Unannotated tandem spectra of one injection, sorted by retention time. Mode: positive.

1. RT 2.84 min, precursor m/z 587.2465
84.913 <4>
114.091 <5>
158.198 <3>
201.908 <3>
324.785 <4>
347.698 <3>
379.101 <5>
382.196 <3>
587.243 <100>

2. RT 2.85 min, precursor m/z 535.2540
114.091 <16>
121.091 <3>
147.044 <100>
165.055 <4>
204.015 <3>
257.997 <3>
353.122 <3>
437.168 <4>
506.903 <3>

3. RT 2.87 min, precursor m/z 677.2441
95.086 <2>
97.029 <7>
109.029 <3>
109.101 <10>
119.086 <3>
127.039 <10>
135.117 <12>
153.018 <100>
154.021 <3>
171.029 <15>
175.148 <4>
193.158 <4>

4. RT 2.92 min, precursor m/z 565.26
69.070 <2>
96.081 <3>
114.091 <19>
145.028 <17>
177.054 <100>
178.058 <4>
209.164 <10>
228.159 <3>
322.246 <4>
435.334 <2>

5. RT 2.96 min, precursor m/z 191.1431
71.050 <12>
95.049 <10>
95.086 <11>
105.070 <16>
107.086 <26>
109.065 <21>
109.101 <87>
121.101 <19>
131.086 <37>
133.101 <23>
135.080 <93>
149.096 <16>
173.132 <52>
191.143 <100>

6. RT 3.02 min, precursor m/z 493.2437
85.028 <4>
95.086 <7>
107.085 <4>
109.101 <30>
119.086 <14>
121.028 <100>
123.080 <4>
133.101 <5>
135.117 <51>
137.096 <4>
139.039 <16>
149.133 <4>
175.148 <18>
193.159 <17>

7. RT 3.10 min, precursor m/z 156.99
53.940 <6>
61.011 <7>
74.938 <20>
78.997 <17>
92.948 <7>
97.008 <33>
106.992 <87>
110.072 <4>
115.964 <66>
116.005 <4>
125.002 <100>
126.955 <8>
133.950 <4>
133.974 <12>

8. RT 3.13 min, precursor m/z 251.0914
55.055 <6>
69.034 <100>
71.013 <5>
71.050 <7>
79.055 <12>
83.050 <34>
85.029 <16>
105.034 <72>
106.037 <3>
111.044 <12>
123.044 <19>
129.055 <7>

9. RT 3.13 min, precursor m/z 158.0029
55.935 <20>
74.938 <4>
78.997 <19>
90.948 <4>
97.008 <30>
106.992 <95>
107.951 <4>
115.964 <11>
117.960 <5>
125.003 <100>
128.951 <25>
135.945 <12>
146.961 <7>
153.956 <4>

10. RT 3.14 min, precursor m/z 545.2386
114.092 <16>
133.065 <67>
145.028 <21>
149.915 <4>
177.054 <100>
189.128 <21>
294.297 <5>
389.987 <5>
417.239 <6>
455.847 <5>

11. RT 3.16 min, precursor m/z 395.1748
98.097 <100>
99.100 <3>
182.154 <14>
311.117 <48>

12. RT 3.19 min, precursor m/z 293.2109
67.055 <48>
69.071 <36>
79.055 <28>
81.070 <100>
93.070 <38>
95.050 <37>
95.086 <52>
105.070 <44>
107.086 <49>
109.065 <39>
109.101 <40>
119.086 <43>
131.049 <36>
133.101 <43>

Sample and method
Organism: Euphorbiaceae
Instrument: Q-Exactive Plus
Preparation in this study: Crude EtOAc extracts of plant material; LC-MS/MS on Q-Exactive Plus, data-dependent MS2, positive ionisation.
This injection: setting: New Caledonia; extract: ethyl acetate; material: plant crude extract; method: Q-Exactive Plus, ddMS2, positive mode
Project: New Caledonian Euphorbiaceae part2
MassIVE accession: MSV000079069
